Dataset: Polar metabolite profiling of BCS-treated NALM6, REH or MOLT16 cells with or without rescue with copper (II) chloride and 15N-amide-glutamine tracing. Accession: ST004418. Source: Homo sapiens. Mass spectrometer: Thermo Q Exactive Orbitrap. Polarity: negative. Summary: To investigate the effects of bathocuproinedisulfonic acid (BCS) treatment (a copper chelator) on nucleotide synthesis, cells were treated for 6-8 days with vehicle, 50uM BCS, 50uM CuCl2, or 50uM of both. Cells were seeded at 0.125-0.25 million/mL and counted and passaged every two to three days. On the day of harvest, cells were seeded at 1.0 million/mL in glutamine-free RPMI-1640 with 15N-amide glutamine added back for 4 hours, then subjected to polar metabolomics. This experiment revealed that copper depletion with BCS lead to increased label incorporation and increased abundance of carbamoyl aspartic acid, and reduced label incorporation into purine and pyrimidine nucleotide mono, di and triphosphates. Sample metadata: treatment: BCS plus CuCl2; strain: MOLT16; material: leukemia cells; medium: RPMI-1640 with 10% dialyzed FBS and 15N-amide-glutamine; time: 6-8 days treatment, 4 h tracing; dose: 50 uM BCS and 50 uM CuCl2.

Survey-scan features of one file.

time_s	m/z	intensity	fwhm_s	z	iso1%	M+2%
497	447.993	1.5e5	10	-	-	-
498	325.096	5.5e5	13	-	-	-
498	262.062	4.8e5	13	-	-	-
498	357.068	2.2e5	10	-	-	-
498	515.036	1.8e5	15	-	-	-
498	367.100	1.7e5	10	-	-	-
498	135.026	2.3e6	7	-	-	-
498	263.059	2.3e6	17	1	10	-
498	341.019	2.2e6	10	1	10	2
498	135.036	2.1e6	12	-	-	-
498	99.009	1.0e6	12	-	-	-
498	321.046	9.8e5	20	-	-	-
498	100.041	6.1e5	41	-	-	-
498	234.063	5.9e5	10	-	-	-
498	487.040	4.4e5	7	1	18	-
498	391.002	3.7e5	10	-	-	-
498	295.013	3.4e5	7	-	-	-
498	323.008	3.3e5	9	-	-	-
498	351.055	3.2e5	9	-	-	-
498	324.099	2.6e5	9	-	-	-
498	508.034	2.5e5	10	-	-	-
498	534.024	2.1e5	9	-	-	-
498	301.068	2.0e5	10	-	-	-
498	89.044	1.9e5	7	-	-	-
498	85.009	1.9e5	12	-	-	-
498	401.084	1.9e5	4	-	-	-
498	365.013	1.7e5	17	-	-	-
499	229.987	1.0e6	3	-	-	-
499	362.085	6.1e5	6	-	-	-
499	350.976	6.1e5	3	-	-	-
499	276.988	5.7e5	3	-	-	-
499	290.100	5.5e5	9	-	-	-
499	303.975	4.3e5	6	-	-	-
499	586.993	3.0e5	6	-	-	-
499	558.998	2.8e5	6	-	-	-
499	261.981	2.3e5	6	-	-	-
499	394.931	2.3e5	4	-	-	-
499	337.089	1.9e5	17	-	-	-
499	398.957	1.9e5	6	-	-	-
499	485.031	1.5e5	7	-	-	-
499	607.993	1.5e5	6	-	-	-
500	117.021	1.8e6	15	-	-	-
500	291.084	1.8e6	16	-	-	-
500	87.009	1.6e6	6	-	-	-
500	313.024	1.4e6	8	-	-	-
500	354.068	9.4e5	12	-	-	-
500	293.050	5.8e5	9	-	-	-
500	106.997	4.6e5	15	-	-	-
500	157.013	3.2e5	10	-	-	-
500	103.032	3.2e5	10	-	-	-
500	343.034	3.1e5	9	-	-	-
500	459.046	2.8e5	10	-	-	-
500	331.079	2.8e5	12	-	-	-
500	307.190	2.1e5	6	-	-	-
500	184.962	1.8e5	10	-	-	-
500	369.085	1.7e5	13	-	-	-
500	481.023	1.6e5	12	-	-	-
500	76.764	1.5e5	6	-	-	-
500	365.073	1.4e5	4	-	-	-
500	391.089	1.4e5	9	-	-	-
500	589.076	1.4e5	26	-	-	-
501	118.053	2.2e6	23	-	-	-
501	365.993	1.9e6	22	1	14	-
501	299.062	1.5e6	10	-	-	-
501	163.020	1.4e6	17	-	-	-
501	376.051	1.0e6	27	-	-	-
501	271.068	8.0e5	12	-	-	-
501	418.996	5.7e5	10	-	-	-
501	101.005	4.3e5	7	-	-	-
501	155.001	3.1e5	10	-	-	-
501	204.016	2.7e5	10	-	-	-
501	428.095	2.5e5	19	-	-	-
501	215.068	2.3e5	10	-	-	-
501	664.119	2.3e5	12	-	-	-
501	338.973	2.2e5	12	-	-	-
501	275.003	1.9e5	13	-	-	-
501	244.047	1.8e5	4	-	-	-
501	201.983	1.6e5	9	-	-	-
501	243.063	1.5e5	4	-	-	-
501	374.113	1.5e5	10	-	-	-
502	405.008	4.5e5	12	-	-	-
502	530.017	1.5e5	12	-	-	-
503	162.971	8.2e5	19	-	-	-
503	202.037	3.9e5	48	-	-	-
503	326.073	3.5e5	10	-	-	-
503	325.059	2.9e5	10	-	-	-
503	163.038	2.9e5	6	-	-	-
503	314.027	2.6e5	7	-	-	-
503	102.977	2.5e5	17	-	-	-
503	373.062	2.4e5	4	-	-	-
503	377.035	2.4e5	29	-	-	-
503	306.908	2.0e5	9	-	-	-
503	382.081	1.8e5	13	-	-	-
503	303.084	1.8e5	6	-	-	-
503	103.033	1.8e5	7	-	-	-
503	322.078	1.7e5	4	-	-	-
503	199.171	1.5e5	6	-	-	-
504	335.072	4.1e5	4	-	-	-
504	307.063	1.7e5	16	-	-	-
504	71.014	1.7e6	9	-	-	-
504	135.074	9.1e5	7	-	-	-
504	163.083	4.8e5	7	-	-	-
504	217.049	3.2e5	16	-	-	-
504	141.021	3.1e5	17	-	-	-
504	449.075	2.8e5	20	-	-	-
504	122.026	2.4e5	6	-	-	-
504	292.088	2.3e5	13	-	-	-
504	233.155	2.1e5	10	-	-	-
504	121.042	2.0e5	7	-	-	-
504	397.008	2.0e5	3	-	-	-
504	231.032	1.9e5	6	-	-	-
504	229.997	1.4e5	4	-	-	-
504	377.085	1.4e5	6	-	-	-
505	239.005	2.4e5	10	-	-	-
506	396.971	8.6e5	15	-	-	-
506	259.978	8.3e5	6	-	-	-
506	229.987	6.0e5	3	-	-	-
506	165.068	4.1e5	12	-	-	-
506	341.975	2.4e5	17	-	-	-
506	352.070	2.0e5	19	-	-	-
506	366.971	1.7e5	17	-	-	-
506	323.026	1.4e5	6	-	-	-
507	348.058	1.3e6	19	-	-	-
507	160.993	7.0e5	17	-	-	-
507	302.052	5.2e5	64	-	-	-
507	350.054	4.9e5	15	-	-	-
507	189.042	4.2e5	10	-	-	-
507	156.032	3.7e5	7	-	-	-
507	148.035	3.5e5	16	-	-	-
507	343.052	2.6e5	6	-	-	-
507	330.047	2.6e5	4	-	-	-
507	461.106	2.5e5	9	1	29	-
507	199.037	2.3e5	6	-	-	-
507	285.050	2.2e5	8	-	-	-
507	450.090	1.4e5	9	-	-	-
508	311.062	5.3e5	7	-	-	-
508	275.980	2.0e5	9	-	-	-
508	416.948	1.6e5	6	-	-	-
508	395.177	1.5e5	7	-	-	-
508	174.042	1.6e6	17	-	-	-
508	353.054	1.1e6	13	1	13	-
508	263.042	3.7e5	13	-	-	-
508	352.058	3.5e5	8	-	-	-
508	247.995	3.0e5	19	-	-	-
508	126.021	2.8e5	7	-	-	-
508	357.032	2.5e5	13	-	-	-
508	616.087	2.3e5	8	-	-	-
508	318.064	2.3e5	12	-	-	-
508	347.063	2.3e5	10	-	-	-
508	419.065	1.9e5	4	-	-	-
508	321.028	1.8e5	4	-	-	-
508	539.102	1.7e5	6	-	-	-
508	422.056	1.5e5	9	-	-	-
508	405.085	1.5e5	10	-	-	-
510	333.063	4.8e5	13	-	-	-
510	305.016	3.2e5	19	-	-	-
510	334.059	2.0e6	8	1	15	-
510	357.058	1.4e6	12	1	17	-
510	323.043	1.4e6	6	1	11	-
510	249.026	9.1e5	13	-	-	-
510	403.061	8.0e5	13	1	28	-
510	286.058	7.4e5	9	1	12	-
510	230.068	6.0e5	13	-	-	-
510	361.058	6.0e5	10	-	-	-
510	363.074	2.1e5	3	-	-	-
510	363.057	1.9e5	10	-	-	-
510	349.022	1.6e5	6	-	-	-
510	229.997	1.4e5	4	-	-	-
510	393.050	1.4e5	9	-	-	-
511	351.038	1.7e6	7	-	-	-
511	316.068	1.1e6	12	-	-	-
511	127.005	7.5e5	20	-	-	-
511	292.068	5.0e5	47	-	-	-
511	367.015	3.6e5	6	-	-	-
511	219.052	3.5e5	13	-	-	-
511	347.043	3.4e5	11	-	-	-
511	407.064	3.3e5	17	-	-	-
511	331.029	3.1e5	7	-	-	-
511	290.070	3.1e5	12	-	-	-
511	217.036	3.1e5	6	-	-	-
511	383.065	2.8e5	9	-	-	-
511	321.066	2.5e5	10	-	-	-
511	261.073	2.5e5	10	-	-	-
511	255.063	2.2e5	11	-	-	-
511	259.058	2.2e5	13	-	-	-
511	397.043	1.8e5	7	-	-	-
511	287.022	1.7e5	4	-	-	-
511	512.090	1.7e5	4	-	-	-
511	310.999	1.5e5	10	-	-	-
511	437.106	1.5e5	6	-	-	-
511	508.076	1.5e5	6	-	-	-
511	319.068	1.4e5	4	-	-	-
513	395.009	1.7e5	10	-	-	-
513	362.054	2.0e6	9	-	-	-
513	288.042	2.0e6	9	1	16	39
513	316.036	1.4e6	8	-	-	-
513	358.040	1.2e6	8	1	17	27
513	298.026	1.0e6	7	-	-	-
513	319.048	9.7e5	9	-	-	-
513	229.977	9.5e5	10	-	-	-
